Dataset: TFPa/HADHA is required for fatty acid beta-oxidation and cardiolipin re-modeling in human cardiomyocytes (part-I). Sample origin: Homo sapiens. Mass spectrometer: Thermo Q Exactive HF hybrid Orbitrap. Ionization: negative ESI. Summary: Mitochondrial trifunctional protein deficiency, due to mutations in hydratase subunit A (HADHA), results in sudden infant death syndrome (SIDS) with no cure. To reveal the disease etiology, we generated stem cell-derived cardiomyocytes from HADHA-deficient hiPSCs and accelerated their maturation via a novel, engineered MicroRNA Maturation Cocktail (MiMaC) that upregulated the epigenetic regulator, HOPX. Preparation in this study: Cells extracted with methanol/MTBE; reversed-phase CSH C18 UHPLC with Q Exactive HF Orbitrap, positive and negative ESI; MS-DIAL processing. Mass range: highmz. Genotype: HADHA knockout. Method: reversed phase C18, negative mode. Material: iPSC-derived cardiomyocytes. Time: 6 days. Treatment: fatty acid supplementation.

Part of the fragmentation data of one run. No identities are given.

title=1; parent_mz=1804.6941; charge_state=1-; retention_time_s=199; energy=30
     Mass Rel. Int.
===================
  87.4939       131
 168.3472       142
 290.4593       147
 304.2458      1000
 654.3464       142
 714.4814       496
 860.3318       146
 905.9899       175
 919.3245       214
 920.3311       156
 927.2681       160

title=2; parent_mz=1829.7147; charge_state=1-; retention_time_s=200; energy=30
     Mass Rel. Int.
===================
 221.7277       272
 304.2248       799
 304.2682      1000
 354.3848       262
 714.4488       863
1191.0751       314
1546.5685       287

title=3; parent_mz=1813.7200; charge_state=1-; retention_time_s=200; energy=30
     Mass Rel. Int.
===================
  89.2186       202
  91.9688       211
 101.3784       193
 156.3818       220
 203.5185       227
 304.2418      1000
 483.4925       239
 711.2250       319
 760.9125       306
 929.3661       332
 930.3588       922

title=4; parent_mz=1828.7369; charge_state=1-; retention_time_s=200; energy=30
     Mass Rel. Int.
===================
 153.0963       157
 202.0398       172
 304.2477       798
 711.2187       211
 943.3757      1000
 944.3748       789
1201.8181       177
1708.7020       171
1805.1113       219

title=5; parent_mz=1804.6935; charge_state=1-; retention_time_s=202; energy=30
     Mass Rel. Int.
===================
  89.5215       179
 271.8688       227
 291.1671       209
 304.2467      1000
 369.7136       192
 711.2269       278
 919.3410       248
 920.3223       224
1148.0112       212
1559.5988       232

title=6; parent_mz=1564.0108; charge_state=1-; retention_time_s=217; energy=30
     Mass Rel. Int.
===================
  97.9011        72
 101.1694        58
 103.5543        57
 139.6435        58
 142.5463        57
 151.1403        59
 154.8994        62
 181.1111        58
 197.4825        56
 279.2325      1000
 280.2383       112
 304.2236       108
 304.2647       170
 501.7470        68
 713.0582        74
 769.5096        93
 793.5113        98
1261.4510        74

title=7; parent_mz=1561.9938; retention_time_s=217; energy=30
     Mass Rel. Int.
===================
  71.3450        22
  95.6842        22
 104.8197        22
 110.8804        23
 121.5038        24
 144.9089        26
 191.6938        28
 279.2328      1000
 304.2299        91
 354.0994        26
 713.5285        43
 713.6512        28
 769.5005       338
1253.9008        28

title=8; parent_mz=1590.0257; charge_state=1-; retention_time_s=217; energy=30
     Mass Rel. Int.
===================
  83.9306       156
 148.0747       133
 176.0267       153
 210.2003       156
 255.9886       160
 279.2332      1000
 303.4067       139
 304.2469       711
 711.2422       158
 819.4910       164

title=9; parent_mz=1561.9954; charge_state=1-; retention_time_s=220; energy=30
     Mass Rel. Int.
===================
 118.5425       153
 121.0766       154
 126.1559       148
 204.5970       128
 208.3427       147
 222.7556       155
 279.2341      1000
 304.2426       753
 582.3925       162

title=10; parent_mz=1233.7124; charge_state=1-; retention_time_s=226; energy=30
     Mass Rel. Int.
===================
  87.0074       995
 278.7989       251
 290.0876       857
 304.2290       469
 312.0688      1000
 711.0502       306
1151.6957       427
1173.6888       904

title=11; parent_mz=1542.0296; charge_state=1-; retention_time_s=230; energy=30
     Mass Rel. Int.
===================
  79.3273       238
 100.2446       243
 178.0519       250
 255.2322       527
 279.2324       493
 281.2487      1000
 303.2314       292
 304.2279       617
 304.2662       539
 795.5212       364
1327.3755       305
1378.1747       292

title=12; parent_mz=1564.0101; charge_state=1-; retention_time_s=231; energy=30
     Mass Rel. Int.
===================
 180.3611       252
 225.7595       208
 246.9242       232
 253.2172       246
 263.7624       219
 279.2346       619
 281.2492       717
 303.2342       340
 304.2531      1000
 308.8873       226
 328.1033       236
 564.6165       200
 620.2573       211
 711.3182       263
 745.5047       297
 795.5199       396
 833.4924       209
 922.7004       215

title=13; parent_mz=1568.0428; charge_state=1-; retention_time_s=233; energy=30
     Mass Rel. Int.
===================
  78.1015       113
  81.2381        98
 184.7104       114
 255.7878       101
 279.2341       629
 281.2486      1000
 303.2344       128
 304.2346       614
 435.0804       104
 502.9814       114
 771.5148       135

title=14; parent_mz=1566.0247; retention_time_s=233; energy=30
     Mass Rel. Int.
===================
 211.5616        40
 279.2329      1000
 281.2482       953
 304.2387       230
 401.2787        34
 493.8397        37
 713.6378        53
 771.5180       343

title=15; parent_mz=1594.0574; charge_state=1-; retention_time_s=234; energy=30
     Mass Rel. Int.
===================
  78.5555        78
  96.2504        88
 122.7855        86
 125.2154        83
 203.2553        78
 279.2334       405
 281.2488      1000
 304.2400       253
 394.1310        92
 410.9379        94
 421.5316        95
 593.2479        89
 620.9985        97
 711.2927       151
 771.5217       158
 821.5383       344
1434.1011       106

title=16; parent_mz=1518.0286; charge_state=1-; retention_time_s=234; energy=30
     Mass Rel. Int.
===================
  77.6395       136
  79.0445       158
  88.6205       153
 153.6285       151
 177.3291       157
 182.9944       145
 255.2340       271
 279.2330      1000
 281.2496       982
 304.2236       361
 304.2647       350
 324.8459       159
 375.2081       164
 608.4105       151
 713.1584       169
 736.8022       161
 745.4991       282
 771.5134       358

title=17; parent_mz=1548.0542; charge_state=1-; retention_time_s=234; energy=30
     Mass Rel. Int.
===================
 206.6488       241
 279.2338       855
 280.2365       996
 281.2480      1000
 282.2513       875
 304.2242       393
 304.2646       449
 711.3391       292
 773.5251       306
1213.6023       218
1509.7203       264

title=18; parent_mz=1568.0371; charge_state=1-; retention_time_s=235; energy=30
     Mass Rel. Int.
===================
 120.0279        44
 121.3629        46
 129.3009        46
 134.1971        45
 138.5323        46
 279.2327       696
 280.2377       175
 281.2481      1000
 282.2524       235
 303.2339       236
 304.2540       227
 542.6768        42
 711.3094        57
 771.5206       231
 772.5202       230
 773.5316        72
 795.5164       250
1526.8495        52

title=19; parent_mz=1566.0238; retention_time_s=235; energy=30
     Mass Rel. Int.
===================
  77.3410        33
  80.4478        36
  84.2893        31
  96.2911        30
 185.0539        29
 232.7732        28
 279.2332       944
 281.2486      1000
 304.2613       133
 563.4364        33
 720.5605        31
 771.5173       367
 964.9000        34

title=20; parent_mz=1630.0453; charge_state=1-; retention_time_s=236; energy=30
     Mass Rel. Int.
===================
 135.2861       249
 204.2918       302
 304.2566      1000
 312.0505       306
 455.1095       244
 455.1820       244
 858.5270       351
1210.4797       280

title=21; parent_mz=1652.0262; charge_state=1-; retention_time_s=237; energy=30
     Mass Rel. Int.
===================
  82.0534       213
  87.7107       217
  94.8665       195
 137.0329       254
 241.0125       271
 255.2339       343
 261.2060       247
 304.2237       572
 304.2671      1000
 310.2197       226
 696.6167       277
 714.4012       448
 731.3972       223
 813.7708       248
 857.5141       506

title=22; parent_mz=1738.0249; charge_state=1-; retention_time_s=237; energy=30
     Mass Rel. Int.
===================
  78.9578       143
  80.1263        65
  91.3478        76
  94.6366        69
  95.6108        65
 102.6238        76
 152.9937        94
 241.0130       422
 255.2330       562
 303.2337       434
 304.2335       188
 304.2677        95
 391.2275        83
 608.8399        99
 857.5220      1000
 938.7083        84
1185.8970        97
1531.2799        84

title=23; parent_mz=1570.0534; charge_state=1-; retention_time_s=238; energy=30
     Mass Rel. Int.
===================
 122.7369       177
 132.0011       185
 160.7379       179
 186.5713       190
 215.8992       199
 225.9218       201
 279.2326      1000
 281.2495       403
 304.2340       958
 401.3902       213
 460.9715       187
 797.5398       246
 864.7022       197
1409.1964       222
1566.0200       247

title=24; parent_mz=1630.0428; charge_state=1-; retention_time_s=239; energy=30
     Mass Rel. Int.
===================
  70.0160       113
  79.1503       124
  85.1289       136
 136.7890       140
 158.5681       126
 202.1094       116
 241.0110       119
 255.2340       476
 289.3420       132
 303.2300       123
 304.2461       633
 395.1810       160
 440.7987       132
 713.9531       131
 833.2072       124
 857.5157      1000
 923.2109       129
1136.9966       128

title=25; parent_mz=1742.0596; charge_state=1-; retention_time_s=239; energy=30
     Mass Rel. Int.
===================
  78.9577       323
  84.9222       223
  99.7103       203
 128.1325       213
 152.9953       249
 223.0025       248
 241.0121       792
 254.1875       220
 255.2327       816
 302.5603       214
 303.2337       301
 304.2412       982
 598.8242       210
 711.2204       220
 857.5186      1000
 858.5216       787
 883.5371       893
 884.5392       978

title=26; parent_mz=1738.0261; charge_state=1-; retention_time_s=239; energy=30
     Mass Rel. Int.
===================
  74.7007       157
  75.1869       147
 102.8980       155
 241.0123       302
 255.2330       327
 304.2380      1000
 389.0501       149
 714.2164       322
 714.3347       214
 857.5227       625
 858.5226       624
1573.8311       227

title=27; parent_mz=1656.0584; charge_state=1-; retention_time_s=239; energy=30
     Mass Rel. Int.
===================
  75.4988       193
  77.0007       213
 185.3324       212
 272.1918       190
 304.2505      1000
 330.1654       205
 475.4688       266
 678.1627       260
 711.3006       365
 857.5131       317
 970.8551       240

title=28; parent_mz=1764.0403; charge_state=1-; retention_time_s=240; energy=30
     Mass Rel. Int.
===================
  78.9579       284
 121.5629       211
 164.5669       229
 188.4985       210
 284.1839       235
 304.2520      1000
 427.8806       226
 571.1280       240
 711.1959       311
 883.5300       432
1084.1204       240

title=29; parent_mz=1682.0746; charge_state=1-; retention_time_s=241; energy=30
     Mass Rel. Int.
===================
  78.9576       172
  98.1698        35
 152.9943       124
 159.5870        30
 223.0002        33
 241.0119       277
 249.7404        30
 281.2482       426
 303.2334       269
 304.2177        50
 304.2610       125
 305.5728        30
 417.2378        36
 579.2950        55
 587.7053        31
 714.4174        48
 883.3519        45
 883.5356      1000

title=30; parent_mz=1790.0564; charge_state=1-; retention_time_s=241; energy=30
     Mass Rel. Int.
===================
  78.9577       317
 139.9953       131
 152.9949       206
 161.6898       121
 202.3478       136
 241.0112       787
 241.9865       141
 271.4831       151
 281.2488       622
 288.4464       137
 303.2338       572
 304.2332       819
 879.9501       162
 883.5382       973
 884.5408      1000
1034.5929       134
1097.5813       164
1193.3959       169

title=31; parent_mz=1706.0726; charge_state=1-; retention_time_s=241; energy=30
     Mass Rel. Int.
===================
  78.9578       122
 119.7371        82
 152.9941        77
 241.0114       404
 248.4385        78
 256.3694        88
 281.2488       545
 303.2329       401
 304.2368       312
 304.2736        85
 417.2442       115
 630.6323        84
 711.1793        94
 883.5376      1000
1040.8452        88
1178.9978        87
1287.9403        90
1517.8588        78

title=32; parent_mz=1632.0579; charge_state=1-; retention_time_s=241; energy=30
     Mass Rel. Int.
===================
  92.7245       195
 109.8275       162
 115.3924       147
 195.2940       180
 278.9114       161
 300.5540       149
 304.2499      1000
 684.0396       217
 713.8147       245
 833.5184       652
1469.4310       257

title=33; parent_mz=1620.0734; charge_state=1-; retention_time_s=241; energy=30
     Mass Rel. Int.
===================
  81.8157       228
  97.5035       242
 125.3601       260
 156.2079       222
 227.3170       245
 281.2490       404
 304.2620      1000
 353.0552       237
 711.2273       280
1030.5300       315

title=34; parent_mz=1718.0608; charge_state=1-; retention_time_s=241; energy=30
     Mass Rel. Int.
===================
  78.9577       684
 152.9952       523
 223.0018       156
 241.0127      1000
 255.2339       436
 271.6624       120
 279.2337       449
 281.2478       865
 282.2515       129
 303.2329       472
 304.2304       490
 714.4160       158
 833.5184       743
 834.5262       886
 883.5362       718
 884.5289       821
 965.1926       117
1209.7792       123

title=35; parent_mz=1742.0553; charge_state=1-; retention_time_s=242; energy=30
     Mass Rel. Int.
===================
  78.9577       195
  83.1503       164
 210.2578       194
 251.7935       182
 298.1349       175
 303.2334       263
 304.2492      1000
 350.7665       164
 352.5003       163
 473.9531       210
 711.2371       220
 753.3967       176
 857.5165       291
 883.5372       305
 896.8853       211
1017.4246       205
1651.2783       193
1711.6453       206

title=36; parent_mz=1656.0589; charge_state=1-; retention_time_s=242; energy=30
     Mass Rel. Int.
===================
  94.5991       182
 101.1478       189
 234.4281       231
 239.4958       193
 304.2414      1000
 337.4245       191
 456.7204       207
1065.2803       232
1478.9523       228

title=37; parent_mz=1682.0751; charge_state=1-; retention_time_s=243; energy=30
     Mass Rel. Int.
===================
  78.9578       314
  86.6115        59
 152.9944       202
 222.9991        86
 241.0119       696
 259.4377        61
 281.2481       893
 282.2554       106
 303.2337       468
 304.2446       440
 417.2430       204
 437.3081        59
 579.2961        80
 621.9409        60
 714.2143        83
 883.5353       956
 884.5374      1000
1453.6068        60

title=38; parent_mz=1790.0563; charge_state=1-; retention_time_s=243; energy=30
     Mass Rel. Int.
===================
  78.9578       254
  79.2973       154
  89.2754       177
  98.4502       148
 152.9948       220
 174.5256       163
 241.0130       346
 281.2484       999
 303.2326       292
 304.2331       847
 474.4810       151
 713.6613       337
 883.5358       952
 884.5341      1000
 897.8752       175
1407.0873       185
1515.8982       170

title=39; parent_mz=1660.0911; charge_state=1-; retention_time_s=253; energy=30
     Mass Rel. Int.
===================
 213.7387       161
 222.0837       171
 281.2476       930
 304.2403      1000
 305.2488       286
 589.8724       208
 713.3216       211
 885.5469       851
1215.2977       207

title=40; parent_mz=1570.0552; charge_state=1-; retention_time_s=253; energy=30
     Mass Rel. Int.
===================
 123.3483        42
 157.6969        42
 191.9543        41
 219.2096        46
 234.4842        44
 281.2486      1000
 304.2371       172
 310.1723        48
 773.5350       204

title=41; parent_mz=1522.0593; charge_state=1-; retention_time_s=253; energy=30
     Mass Rel. Int.
===================
 133.0063       130
 149.9344       111
 255.2334       150
 281.2483      1000
 304.2235       302
 304.2639       405
 712.8305       185
 747.5242       159
 921.0697       150

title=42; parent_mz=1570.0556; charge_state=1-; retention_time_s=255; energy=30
     Mass Rel. Int.
===================
  77.0066        37
  79.4389        40
 136.9875        40
 142.1037        46
 152.1785        42
 249.6632        45
 281.2484      1000
 304.2329       183
 314.1825        42
 342.9159        44
 389.3293        41
 711.2242        52
 727.5452        40
 761.1799        41
 773.5338       146
 852.5558        47

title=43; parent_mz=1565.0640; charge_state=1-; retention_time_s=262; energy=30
     Mass Rel. Int.
===================
  94.1610       204
 127.3746       181
 151.2304       225
 255.2326       295
 304.2398      1000
 579.3943       219
 595.2223       208
 631.1324       226
 743.8502       219
 747.5107       244
 816.4496       227
 835.5316       463
1060.7350       228

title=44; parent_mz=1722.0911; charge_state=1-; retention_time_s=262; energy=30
     Mass Rel. Int.
===================
  78.0066       363
  87.4645       389
  96.3081       406
 104.7400       397
 111.9625       382
 137.0014       385
 281.2484       765
 304.2267      1000
 304.2671       816
 345.6886       408
 359.2639       400
 387.0059       444
 714.2991       633
 785.3593       520
 885.5562       678
1244.2853       440
1456.2172       470

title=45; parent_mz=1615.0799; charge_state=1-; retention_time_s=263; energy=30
     Mass Rel. Int.
===================
  71.9539       261
  76.2182       214
 134.7601       241
 304.2332      1000
 489.7119       273
 711.2808       323
 885.5548       969
1467.3185       309

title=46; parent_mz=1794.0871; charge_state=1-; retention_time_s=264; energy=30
     Mass Rel. Int.
===================
  78.9578       293
  97.7865       131
 136.0162       140
 145.3734       140
 223.0001       166
 241.0116       351
 283.2662       490
 303.2325       203
 304.2636       523
 414.0297       155
 706.9301       191
 714.2739       264
 885.5454       841
 886.5536      1000
1003.2878       172

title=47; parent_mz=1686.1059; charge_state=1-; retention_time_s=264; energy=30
     Mass Rel. Int.
===================
  78.9577        83
  95.6015        91
 148.9920        73
 176.4313        79
 241.0124       139
 283.2646       368
 304.2321       397
 304.2746       145
 314.8174        70
 404.2021        82
 442.3013        73
 526.8873        72
 563.7965        80
 622.6100        73
 714.4022       116
 839.2058        81
 885.5460      1000
 894.8099       108

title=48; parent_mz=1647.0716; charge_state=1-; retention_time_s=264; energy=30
     Mass Rel. Int.
===================
  79.2411       201
  82.6939       200
 168.3812       216
 186.2316       205
 190.9600       247
 245.0544       231
 303.2332       279
 304.2290      1000
 589.8848       264
 778.0169       242
 793.4247       267
 886.5447       377
1397.4518       264
1441.9535       247

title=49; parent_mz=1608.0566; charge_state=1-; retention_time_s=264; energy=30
     Mass Rel. Int.
===================
  78.9574       148
 101.0961       118
 168.0018       131
 173.4347       141
 184.8799       123
 226.1010       121
 241.0103       169
 264.5829       135
 283.2653       234
 304.2557       522
 383.8629       119
 447.7132       131
 611.2882       141
 711.2542       211
 885.5533      1000
1148.8325       133
1366.5040       138
1601.2892       141

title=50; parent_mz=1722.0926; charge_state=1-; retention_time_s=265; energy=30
     Mass Rel. Int.
===================
  78.9578       562
 152.9948       252
 223.0014       181
 241.0117       961
 255.2335       184
 281.2482       243
 283.2652       856
 284.2695       143
 303.2337       215
 304.2361       588
 360.2438       126
 635.3715       130
 835.5325       842
 836.5338       715
 885.5485      1000
 886.5569       920
1081.6682       132
1328.8817       122

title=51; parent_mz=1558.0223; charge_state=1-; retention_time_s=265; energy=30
     Mass Rel. Int.
===================
  82.1828       364
 122.9388       387
 147.2891       490
 189.7952       405
 304.2271       740
 304.2611      1000
 433.8170       441
 456.8768       386
 711.2309       494
1326.5568       388

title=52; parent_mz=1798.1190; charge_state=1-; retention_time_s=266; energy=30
     Mass Rel. Int.
===================
  78.9580       417
  90.4740       170
 138.7411       174
 152.9944       282
 241.0123       850
 268.5311       216
 283.2645       770
 303.2328       270
 304.2435      1000
 389.9587       184
 455.1403       201
 594.1681       211
 628.2853       207
 711.2501       282
 885.5421       882
 886.5497       739
 911.5607       749
 912.5715       777

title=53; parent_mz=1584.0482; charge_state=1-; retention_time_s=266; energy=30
     Mass Rel. Int.
===================
 304.2363      1000
 712.2890       260

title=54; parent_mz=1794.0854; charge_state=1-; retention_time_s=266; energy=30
     Mass Rel. Int.
===================
  78.9580       256
 145.4475       176
 156.1387       162
 241.0119      1000
 283.2647       998
 289.6888       178
 303.2315       344
 304.2286       347
 304.2683       297
 587.6647       199
 674.1846       177
 711.2890       273
 885.5458       973
 886.5484       691
1304.7921       220
1435.8051       176

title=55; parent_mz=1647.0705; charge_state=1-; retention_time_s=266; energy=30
     Mass Rel. Int.
===================
  72.7857       156
  77.6820       149
  86.9727       167
  86.9797       166
  90.8803       164
 129.6791       189
 142.0998       159
 147.4130       166
 232.0527       171
 241.0085       168
 275.3628       158
 304.2438      1000
 507.4354       169
 714.0605       243
 845.7928       184
 886.5498       242

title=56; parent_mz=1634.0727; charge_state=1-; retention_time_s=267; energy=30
     Mass Rel. Int.
===================
  70.0421       203
  79.9602       215
 103.6803       197
 124.6769       186
 138.3648       194
 148.4629       203
 158.5630       191
 185.6576       229
 304.2429      1000
 446.1709       215
 523.0732       221
 803.8751       247
 885.5445       396
1236.4854       227
1468.3435       240

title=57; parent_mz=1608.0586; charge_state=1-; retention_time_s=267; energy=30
     Mass Rel. Int.
===================
  76.3900        36
  78.9577       205
  82.5118        34
  86.9386        32
  92.3595        36
 132.2275        39
 147.5812        46
 152.9952        79
 223.0002        64
 241.0123       374
 283.2645       440
 303.2326       288
 304.2476       243
 419.2602        74
 581.3077        72
 714.3203        88
 885.5517      1000
1497.3066        43

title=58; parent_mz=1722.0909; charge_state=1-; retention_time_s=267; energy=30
     Mass Rel. Int.
===================
  78.9575       227
 164.4504       139
 166.4969       137
 209.5198       130
 218.3025       137
 233.9490       136
 241.0092       150
 283.2646       271
 304.2600       655
 487.7590       126
 669.8791       171
 700.9280       135
 714.1093       265
 754.1954       157
 835.5297       249
 885.5447      1000
1437.8950       162
1468.7283       146

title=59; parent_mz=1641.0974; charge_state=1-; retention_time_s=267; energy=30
     Mass Rel. Int.
===================
 105.7757       370
 148.4469       389
 173.5972       401
 289.2470       377
 304.2325      1000
 304.2668       711
 517.0047       397
 612.8034       413
 793.7090       478

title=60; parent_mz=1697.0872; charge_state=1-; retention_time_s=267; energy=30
     Mass Rel. Int.
===================
  97.5473       173
 103.1091       190
 123.0009       202
 186.2105       197
 187.7755       186
 241.0120       342
 283.2649       829
 303.2331       323
 304.2261       274
 304.2614       740
 581.3288       231
 712.4619       239
 885.5526       821
 886.5500      1000
1204.5845       222

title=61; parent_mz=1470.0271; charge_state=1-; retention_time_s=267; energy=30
     Mass Rel. Int.
===================
 255.2335      1000
 281.2488       547
 304.2524       454
 589.2036       101
 711.2629       144
 721.5073       203
 747.5152       577

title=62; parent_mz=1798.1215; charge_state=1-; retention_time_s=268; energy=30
     Mass Rel. Int.
===================
  78.9577       568
 152.9944       211
 241.0122       888
 283.2654       990
 303.2333       275
 304.2494      1000
 329.2505       297
 712.7281       278
 802.7758       186
 858.9448       167
 885.5511       796
 886.5532       875
 911.5629       959
 912.5647       631
 982.8098       188
1113.3350       189
1330.1801       200
1794.8085       194

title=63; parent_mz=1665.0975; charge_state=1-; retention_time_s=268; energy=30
     Mass Rel. Int.
===================
  73.1052       194
 140.8464       189
 147.7260       201
 159.6019       201
 182.4532       203
 258.9130       196
 283.2659       280
 303.2329       293
 304.2460      1000
 392.1695       183
 720.7703       208
 885.5471       215
 886.5586       375
1430.7540       212

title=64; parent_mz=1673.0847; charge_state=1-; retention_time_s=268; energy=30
     Mass Rel. Int.
===================
 260.1205       166
 279.2325       193
 283.2650       312
 303.2314       184
 304.2415      1000
 327.1819       167
 350.6489       159
 357.0072       140
 713.2745       240
 861.5472       569
 885.5609       293
1542.3236       212

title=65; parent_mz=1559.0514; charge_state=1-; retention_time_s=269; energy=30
     Mass Rel. Int.
===================
  75.6181       445
 104.6644       450
 112.2159       439
 154.0725       535
 283.2639       832
 304.2273       946
 304.2641      1000
 736.8430       483
 892.4330       609

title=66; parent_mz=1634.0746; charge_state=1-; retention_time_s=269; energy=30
     Mass Rel. Int.
===================
  78.9571       115
 129.7992       132
 241.0117       203
 252.9564       106
 283.2649       252
 303.2335       250
 304.2314       493
 484.9615       106
 714.0754       132
 885.5536      1000
1071.3959       121
1077.4092       120

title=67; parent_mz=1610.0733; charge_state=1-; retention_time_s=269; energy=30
     Mass Rel. Int.
===================
  79.6985       155
  94.0508       165
 185.4643       167
 233.7223       180
 279.2315       248
 283.2636       267
 304.2323       799
 304.2747       253
 395.1294       169
 419.2549       186
 683.8460       181
 714.3122       304
 861.5474      1000
 989.1293       174
1502.5532       185

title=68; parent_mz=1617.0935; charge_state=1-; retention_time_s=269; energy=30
     Mass Rel. Int.
===================
  79.3699       247
 109.2953       332
 113.0194       256
 283.2658       345
 304.2294      1000
 304.2703       637
 713.4628       397

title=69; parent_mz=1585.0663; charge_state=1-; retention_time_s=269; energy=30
     Mass Rel. Int.
===================
  85.4803       218
  92.1462       239
 104.8218       188
 141.7623       190
 152.9953       310
 163.9108       186
 234.6212       208
 268.6358       198
 283.2645      1000
 292.6096       221
 293.5289       208
 304.2308       722
 304.2713       450
 412.7939       183
 749.5010       340

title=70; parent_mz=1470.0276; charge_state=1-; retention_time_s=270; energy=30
     Mass Rel. Int.
===================
 255.2333       361
 281.2493       301
 304.2388      1000
 714.2127       366
1376.2782       179

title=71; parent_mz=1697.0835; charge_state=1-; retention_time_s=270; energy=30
     Mass Rel. Int.
===================
 127.2980       228
 157.1876       214
 283.2641       386
 304.2359       963
 711.2850       281
 882.7245       223
 885.5408      1000
1585.4187       271

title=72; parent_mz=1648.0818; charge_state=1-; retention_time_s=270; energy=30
     Mass Rel. Int.
===================
  95.5663       440
 104.5898       373
 107.9074       363
 118.4345       392
 125.4137       410
 229.3330       358
 283.2633       607
 304.2661      1000
 367.2231       392
 378.3815       423
 403.5989       436
 587.5154       392

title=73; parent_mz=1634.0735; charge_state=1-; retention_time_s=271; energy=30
     Mass Rel. Int.
===================
  71.5454       156
 240.0145       163
 304.2458      1000
 713.2751       226

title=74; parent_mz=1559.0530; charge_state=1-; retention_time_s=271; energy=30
     Mass Rel. Int.
===================
  89.0154       224
 104.8827       226
 107.2389       184
 119.9276       213
 148.9924       197
 304.2516      1000
 340.9615       199
 462.8162       219
 711.1829       232
1241.1304       276
